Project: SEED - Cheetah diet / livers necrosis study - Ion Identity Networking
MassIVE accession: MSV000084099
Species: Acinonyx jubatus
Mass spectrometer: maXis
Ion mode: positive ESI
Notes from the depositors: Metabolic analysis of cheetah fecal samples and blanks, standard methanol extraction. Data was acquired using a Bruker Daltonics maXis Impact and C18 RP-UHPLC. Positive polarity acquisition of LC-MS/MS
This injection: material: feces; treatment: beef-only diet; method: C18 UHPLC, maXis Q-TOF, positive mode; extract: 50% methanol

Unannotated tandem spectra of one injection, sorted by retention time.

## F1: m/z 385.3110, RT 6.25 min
strong (>30%): 85.0289
medium (5-30%): 327.2507 144.1015 365.3214
weak (<5%): 145.1015 328.2559 123.1166 151.1478 243.2346 367.2967 95.0850 86.0329 215.1744 152.1537 207.2115 111.1154 137.1314 183.1195 157.1025 79.0548 229.1936 350.2905 366.3254 239.1841 159.1191 349.2997

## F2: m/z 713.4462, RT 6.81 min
strong (>30%): 713.4440

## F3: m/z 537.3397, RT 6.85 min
strong (>30%): 537.3410
weak (<5%): 142.0587

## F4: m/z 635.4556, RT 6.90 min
strong (>30%): 355.2163 337.2049
medium (5-30%): 356.2202 338.2086 373.2278 261.1017 319.1960 635.4526 243.0909
weak (<5%): 357.2203 341.2065 225.0806

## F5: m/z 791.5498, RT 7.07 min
strong (>30%): 451.2723 433.2649 791.5479 415.2513 452.2786
medium (5-30%): 434.2608 416.2586 435.2686 453.2740 469.2815 397.2481
weak (<5%): 534.1747

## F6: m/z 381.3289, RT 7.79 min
strong (>30%): 381.3304 129.0479
medium (5-30%): 145.0434 363.3194 111.0375 127.0318 347.2939 131.0294 365.3056 130.0479
weak (<5%): 113.0184

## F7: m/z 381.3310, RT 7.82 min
strong (>30%): 381.3303
medium (5-30%): 129.0484 363.3191 145.0437 111.0366 365.2971 127.0309
weak (<5%): 364.3194 347.2917 113.0154 131.0266 147.0364

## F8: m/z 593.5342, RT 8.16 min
strong (>30%): 593.5320 310.3129 575.5214
medium (5-30%): 590.4323 327.3390 309.3236 576.5276 95.0844 311.3120 245.2233 591.4403 577.5300 177.1683 341.2495 175.1480 117.0366 161.0966

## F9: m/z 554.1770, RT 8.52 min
strong (>30%): 223.0640 355.0698 551.6321 299.0632 285.0100 356.0709 225.0462 281.0511 371.1003
medium (5-30%): 550.6274 311.2950 357.0659 266.9992 552.6347 207.0342 297.0807 73.0463 224.0655 286.0107 301.0651 199.1314 283.0471 226.0470 372.1010 300.0633 147.0666 149.0468 287.0072

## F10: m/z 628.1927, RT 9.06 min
strong (>30%): 355.0705 223.0646 299.0621 356.0701 285.0102
medium (5-30%): 359.0280 357.0705 371.1027 225.0439 281.0494 266.9993 429.0911 300.0627 224.0636 341.0201 286.0124 149.0433 297.0784 361.0279 207.0348 282.0492 226.0478 430.0865 360.0286
weak (<5%): 301.0626 267.9997 167.0572 287.0041

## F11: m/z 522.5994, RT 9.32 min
strong (>30%): 522.5956
weak (<5%): 123.0788

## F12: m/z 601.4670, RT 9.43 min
strong (>30%): 601.4663
medium (5-30%): 184.8928 197.0146 229.0119

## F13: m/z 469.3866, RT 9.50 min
strong (>30%): 469.3878
medium (5-30%): 166.1233 284.3287 450.4303 184.1331 184.8892 247.1306
weak (<5%): 422.4373 138.1270

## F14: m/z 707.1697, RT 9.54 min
strong (>30%): 707.1682
medium (5-30%): 357.0684
weak (<5%): 355.0677 223.0636 299.0625 300.0676 361.0266 225.0623 356.0662 224.0649 358.0723 283.0513 431.0869 285.0088 301.0607 373.0982 360.0278 287.0047 359.0283 371.1003 149.0455 343.0158 372.1006 184.8896 344.0228 281.0502 227.0397 268.9947

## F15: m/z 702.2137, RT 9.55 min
strong (>30%): 355.0698 299.0626 223.0644 359.0295
medium (5-30%): 356.0701 429.0884 371.1019 341.0188 281.0517 357.0666 285.0116 225.0436 73.0475 360.0300 372.0995 373.0941 430.0890 149.0448 301.0587 297.0826 300.0634 342.0177 286.0109 266.9993 431.0903 224.0625 361.0259 167.0560

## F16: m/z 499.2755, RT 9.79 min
strong (>30%): 499.2736
medium (5-30%): 497.3855 284.8244

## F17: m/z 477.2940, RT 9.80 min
strong (>30%): 253.0432 309.1047
medium (5-30%): 365.1697 147.1153 310.1113 254.0452 271.0529 327.1113 461.2618 366.1747 462.2635 475.3363
weak (<5%): 311.1073 177.0125 298.3449 272.0620 242.8508 171.0129

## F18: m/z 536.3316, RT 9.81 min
strong (>30%): 365.1674 282.2801 309.1053 253.0428 499.2766
medium (5-30%): 421.2341 283.2792 299.3053 366.1733 310.1091 281.2991 422.2336 383.1836 336.8067 477.3000 500.2726 381.7929 254.0457
weak (<5%): 318.7928 211.0858 184.8872 365.1234 327.1146 354.8102 409.7862

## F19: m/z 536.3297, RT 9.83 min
strong (>30%): 282.2805
medium (5-30%): 365.1685 283.2801 309.1063 253.0415 281.2971 299.3086 381.7968 363.7909 421.2358 408.7899 318.7989 282.2413 366.1737
weak (<5%): 336.7999 357.0703 426.8002 256.2654 499.2700 307.7993 382.8071 444.8120 266.9608

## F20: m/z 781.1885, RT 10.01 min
strong (>30%): 781.1884
medium (5-30%): 357.0686 355.0696 356.0718 299.0623 223.0629
weak (<5%): 361.0258 300.0623 358.0696 373.1002 359.0267 225.0625 285.0109 301.0590 360.0288 281.0512 372.1030 431.0854 371.1024 297.0860 429.0885 224.0609 341.0233 149.0453 167.0539 430.0889 287.0060 342.0220

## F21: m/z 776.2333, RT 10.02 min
strong (>30%): 355.0712 299.0616 356.0702 359.0269
medium (5-30%): 371.1013 223.0635 357.0687 429.0887 285.0112 281.0512 341.0163 300.0640 266.9985 373.0966 372.1035 360.0288 149.0454 430.0906 167.0570 297.0821 445.1182 224.0656 225.0462 415.0348 361.0263 431.0846 301.0605 342.0174

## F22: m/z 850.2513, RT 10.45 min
strong (>30%): 355.0710 371.1011 356.0709 359.0290
medium (5-30%): 299.0614 429.0876 223.0632 357.0684 285.0107 372.1020 445.1191 297.0844 281.0490 341.0183 373.0938 360.0296 430.0897 266.9958 300.0677 224.0663 361.0284 301.0556 431.0876 167.0566 283.0523
weak (<5%): 342.0193 239.0914 446.1242

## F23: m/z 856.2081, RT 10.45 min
strong (>30%): 856.2067 357.0695 356.0710 355.0720
medium (5-30%): 431.0858 372.1025 373.0989 301.0587 371.1025 358.0684 360.0289 374.0972 299.0635 285.0097 361.0291 300.0629 447.1235 359.0296 432.0876 281.0514 223.0639 429.0908 283.0470 73.0478 225.0444 359.0664
weak (<5%): 224.0647 286.0118

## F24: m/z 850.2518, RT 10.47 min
strong (>30%): 355.0709 356.0714 371.1006 359.0291
medium (5-30%): 299.0627 223.0642 429.0873 285.0091 341.0176 357.0678 281.0502 372.1013 373.0976 445.1199 360.0291 430.0908 300.0627 225.0445 297.0822 361.0286 431.0854 224.0643 266.9989 73.0478 358.0669 286.0127 415.0337
weak (<5%): 149.0462

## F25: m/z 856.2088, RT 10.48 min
strong (>30%): 856.2103 357.0690 355.0681 356.0701
medium (5-30%): 359.0279 371.1018 373.0969 372.1008 358.0679 361.0262 285.0101 342.0208 341.0203 299.0604 360.0305 300.0625 223.0599 430.0906 374.0896 431.0818 433.0829 429.0885 224.0642 362.0302 301.0594 149.0444 239.0950 281.0482

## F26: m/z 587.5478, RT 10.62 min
strong (>30%): 587.5455
medium (5-30%): 558.0154 584.3985 310.3152
weak (<5%): 585.4162

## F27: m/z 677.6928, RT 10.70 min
strong (>30%): 677.6915
medium (5-30%): 184.1324 166.1220 242.2826 270.3164 435.4297 436.4235 408.3850 138.1268 407.4058 167.1282
weak (<5%): 271.3174

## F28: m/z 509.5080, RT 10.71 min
strong (>30%): 254.2486 282.2804
medium (5-30%): 283.2830 299.3060 271.2751 255.2533 310.3143 226.2167 281.2940 253.2648
weak (<5%): 327.3347 272.2791 284.2873 507.3259 318.7907 256.2654

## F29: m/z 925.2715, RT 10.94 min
strong (>30%): 355.0719 371.1016 429.0891 356.0728
medium (5-30%): 359.0299 299.0650 223.0630 922.0136 372.1019 357.0694 445.1192 430.0884 285.0077 373.0981 431.0873 341.0178 297.0822 300.0612 281.0514 360.0314 446.1230 239.0955 225.0427 923.0138 358.0670 149.0439 342.0240 503.1115

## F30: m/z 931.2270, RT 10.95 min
strong (>30%): 929.2225 931.2233
medium (5-30%): 357.0673 355.0716 356.0710 361.0262 373.0976 360.0308 299.0621 285.0109 358.0725 431.0881 430.0879 223.0629 301.0562 359.0326 300.0676 372.0939 149.0415 375.0878 429.0912 287.0081 342.0228 302.0687 433.0716 432.0814 298.0855 374.1005
